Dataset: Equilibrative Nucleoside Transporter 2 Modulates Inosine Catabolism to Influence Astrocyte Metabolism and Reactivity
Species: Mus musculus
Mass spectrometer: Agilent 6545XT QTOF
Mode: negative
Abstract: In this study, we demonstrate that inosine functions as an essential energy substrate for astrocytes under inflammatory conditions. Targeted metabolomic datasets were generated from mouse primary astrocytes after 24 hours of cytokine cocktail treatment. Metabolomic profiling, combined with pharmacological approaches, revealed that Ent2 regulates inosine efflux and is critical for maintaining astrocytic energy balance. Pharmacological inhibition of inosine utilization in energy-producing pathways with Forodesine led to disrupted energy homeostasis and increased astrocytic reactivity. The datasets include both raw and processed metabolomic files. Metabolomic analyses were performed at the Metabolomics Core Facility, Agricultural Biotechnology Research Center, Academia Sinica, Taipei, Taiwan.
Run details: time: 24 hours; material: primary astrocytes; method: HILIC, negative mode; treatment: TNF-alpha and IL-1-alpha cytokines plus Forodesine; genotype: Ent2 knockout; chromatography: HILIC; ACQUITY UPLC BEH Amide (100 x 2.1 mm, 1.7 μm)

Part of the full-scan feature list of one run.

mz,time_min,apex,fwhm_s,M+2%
489.7,10.66,2.8e2,14,-
608.1,10.66,2.7e2,4,-
167.0,10.67,3.5e2,6,-
97.0,10.67,3.4e2,7,-
66.0,10.69,3.0e2,4,-
167.0,10.75,2.7e2,8,-
617.1,10.80,3.3e2,4,-
179.0,10.80,3.0e2,14,-
301.0,10.82,2.9e2,4,-
247.1,10.85,3.2e2,6,-
97.0,10.85,3.1e2,5,-
463.4,10.86,3.2e2,10,-
467.0,10.87,3.1e2,3,-
477.4,10.90,2.5e2,4,-
516.6,10.96,2.9e2,12,-
80.9,10.96,2.6e2,5,-
179.0,10.98,2.9e2,7,-
295.0,10.99,2.6e2,4,-
434.1,11.02,2.8e2,7,-
469.4,11.02,2.7e2,5,-
608.1,11.03,3.3e2,3,-
372.1,11.04,2.9e2,4,-
255.2,11.05,2.9e2,4,-
489.7,11.07,3.6e2,9,-
233.0,11.07,3.3e2,5,-
301.0,11.10,2.8e2,2,-
463.4,11.11,3.0e2,7,-
391.1,11.11,2.6e2,11,-
255.2,11.16,3.6e2,14,-
525.6,11.23,3.5e2,6,-
463.4,11.23,3.0e2,2,-
466.8,11.25,2.7e2,4,-
467.1,11.27,3.1e2,18,-
97.0,11.32,3.3e2,9,-
373.1,11.33,3.2e2,20,-
256.1,11.34,2.7e2,4,-
167.0,11.36,2.7e2,5,-
237.6,11.37,3.7e2,27,-
233.0,11.37,3.4e2,25,-
295.0,11.37,2.7e2,5,-
